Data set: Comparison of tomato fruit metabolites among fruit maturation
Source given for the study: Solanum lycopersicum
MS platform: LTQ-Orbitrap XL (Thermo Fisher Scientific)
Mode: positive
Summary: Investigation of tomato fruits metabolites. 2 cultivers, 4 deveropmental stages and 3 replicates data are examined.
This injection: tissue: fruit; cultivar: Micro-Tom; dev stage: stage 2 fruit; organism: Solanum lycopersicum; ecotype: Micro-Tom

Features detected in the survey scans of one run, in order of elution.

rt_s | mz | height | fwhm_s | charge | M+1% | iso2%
1361 | 327.470 | 5.0e4 | 14 | - | - | -
1363 | 534.291 | 9.5e4 | 13 | 2 | 52 | -
1363 | 716.398 | 6.5e4 | 13 | 2 | 71 | -
1367 | 1044.538 | 3.7e5 | 11 | 1 | 51 | 18
1367 | 588.389 | 2.8e5 | 9 | 1 | 37 | -
1367 | 531.286 | 2.8e5 | 9 | 2 | 54 | -
1367 | 552.234 | 6.1e4 | 11 | - | - | -
1367 | 426.337 | 5.3e4 | 11 | - | - | -
1367 | 725.303 | 4.7e4 | 10 | - | - | -
1369 | 709.308 | 1.3e5 | 11 | 1 | 38 | -
1370 | 968.506 | 3.5e5 | 11 | 1 | 51 | 16
1370 | 429.300 | 1.8e5 | 11 | 1 | 26 | -
1370 | 105.720 | 8.3e4 | 9 | - | - | -
1370 | 771.417 | 7.6e4 | 11 | 1 | 42 | -
1370 | 411.289 | 7.3e4 | 9 | - | - | -
1370 | 634.395 | 5.9e4 | 12 | - | - | -
1370 | 627.374 | 5.0e4 | 12 | - | - | -
1370 | 554.288 | 4.7e4 | 11 | - | - | -
1370 | 933.469 | 4.6e4 | 8 | - | - | -
1370 | 609.363 | 4.0e4 | 9 | - | - | -
1372 | 789.427 | 1.7e5 | 11 | 1 | 42 | 10
1372 | 546.291 | 1.1e5 | 12 | 2 | 53 | -
1372 | 447.310 | 1.0e5 | 9 | 1 | 28 | -
1372 | 442.265 | 4.6e4 | 9 | - | - | -
1373 | 535.299 | 3.1e5 | 12 | 2 | 54 | -
1373 | 436.754 | 3.1e5 | 9 | 2 | 46 | -
1373 | 370.733 | 1.4e5 | 9 | 2 | 42 | -
1373 | 872.500 | 9.9e4 | 9 | 1 | 56 | -
1373 | 434.363 | 8.6e4 | 11 | 1 | 29 | -
1373 | 1010.535 | 8.0e4 | 6 | 2 | 75 | -
1373 | 544.236 | 7.1e4 | 9 | 2 | 97 | -
1373 | 539.762 | 4.4e4 | 9 | 2 | 71 | -
1373 | 559.756 | 4.2e4 | 11 | - | - | -
1373 | 710.448 | 4.0e4 | 9 | - | - | -
1373 | 358.171 | 3.9e4 | 11 | - | - | -
1375 | 596.416 | 3.6e5 | 11 | 1 | 34 | 9
1375 | 740.458 | 1.7e5 | 15 | 1 | 40 | -
1375 | 517.780 | 1.6e5 | 12 | 2 | 55 | -
1375 | 1053.066 | 1.2e5 | 9 | - | - | -
1375 | 451.759 | 1.1e5 | 9 | 2 | 48 | -
1375 | 114.951 | 1.0e5 | 11 | - | - | -
1375 | 528.771 | 9.4e4 | 11 | 2 | 62 | -
1375 | 355.727 | 7.8e4 | 11 | 2 | 42 | -
1375 | 115.062 | 4.9e4 | 11 | - | - | -
1375 | 289.706 | 4.9e4 | 12 | - | - | -
1375 | 539.301 | 4.8e4 | 11 | 2 | 46 | -
1376 | 540.309 | 1.3e5 | 14 | 2 | 58 | -
1376 | 536.758 | 5.0e4 | 17 | - | - | -
1376 | 624.374 | 3.9e4 | 14 | - | - | -
1378 | 578.381 | 5.9e4 | 7 | - | - | -
1378 | 235.176 | 3.9e4 | 9 | - | - | -
1379 | 538.218 | 9.0e4 | 22 | - | - | -
1379 | 896.464 | 7.6e4 | 15 | 1 | 50 | 26
1379 | 903.256 | 7.5e4 | 12 | 1 | 41 | -
1379 | 1078.543 | 5.2e4 | 9 | 1 | 63 | -
1381 | 325.249 | 4.0e4 | 16 | - | - | -
1382 | 733.217 | 5.9e4 | 9 | 1 | 37 | -
1382 | 665.325 | 4.1e4 | 8 | 2 | 64 | -
1384 | 723.262 | 7.7e4 | 11 | 1 | 28 | -
1384 | 677.282 | 6.4e4 | 25 | - | - | -
1384 | 732.209 | 5.8e4 | 11 | - | - | -
1384 | 701.279 | 5.4e4 | 8 | - | - | -
1384 | 367.112 | 5.0e4 | 12 | - | - | -
1385 | 695.292 | 1.4e5 | 22 | 1 | 31 | -
1385 | 359.126 | 4.7e4 | 9 | - | - | -
1385 | 211.133 | 4.3e4 | 216 | - | - | -
1387 | 227.128 | 5.7e4 | 254 | - | - | -
1389 | 636.323 | 1.4e5 | 11 | 2 | 66 | -
1389 | 873.245 | 1.2e5 | 11 | 1 | 45 | 15
1389 | 798.464 | 9.9e4 | 11 | 1 | 44 | -
1389 | 679.261 | 5.2e4 | 13 | - | - | -
1389 | 448.290 | 4.1e4 | 15 | - | - | -
1390 | 430.171 | 7.8e4 | 12 | - | - | -
1392 | 909.302 | 4.0e4 | 10 | - | - | -
1394 | 1110.570 | 3.0e5 | 9 | 1 | 65 | 16
1394 | 569.312 | 1.3e5 | 11 | 2 | 67 | -
1394 | 1092.559 | 1.3e5 | 9 | 1 | 53 | 17
1394 | 465.756 | 1.1e5 | 12 | 1 | 17 | -
1394 | 659.271 | 7.6e4 | 17 | 1 | 32 | -
1394 | 557.774 | 5.0e4 | 11 | 2 | 72 | -
1394 | 564.302 | 4.9e4 | 12 | 2 | 50 | -
1394 | 129.055 | 4.1e4 | 176 | - | - | -
1394 | 480.762 | 3.9e4 | 9 | - | - | -
1395 | 546.783 | 1.1e5 | 9 | 2 | 52 | -
1395 | 296.106 | 8.6e4 | 14 | - | - | -
1395 | 399.735 | 5.3e4 | 11 | 2 | 30 | -
1397 | 937.501 | 3.8e5 | 9 | 1 | 48 | 16
1397 | 693.277 | 6.3e4 | 16 | 1 | 47 | -
1397 | 534.291 | 4.7e4 | 14 | 2 | 54 | -
1399 | 428.352 | 8.3e4 | 13 | 1 | 39 | -
1399 | 951.313 | 7.5e4 | 11 | 1 | 51 | -
1399 | 546.309 | 6.8e4 | 11 | 2 | 54 | -
1399 | 714.318 | 5.2e4 | 11 | - | - | -
1399 | 619.208 | 4.7e4 | 27 | - | - | -
1401 | 566.277 | 7.5e4 | 11 | 2 | 42 | -
1401 | 442.754 | 4.5e4 | 9 | - | - | -
1403 | 500.213 | 4.9e4 | 11 | - | - | -
1408 | 607.320 | 1.8e5 | 20 | 2 | 75 | -
1410 | 598.807 | 9.9e4 | 13 | 2 | 59 | -
1410 | 1032.538 | 9.5e4 | 13 | 1 | 48 | -
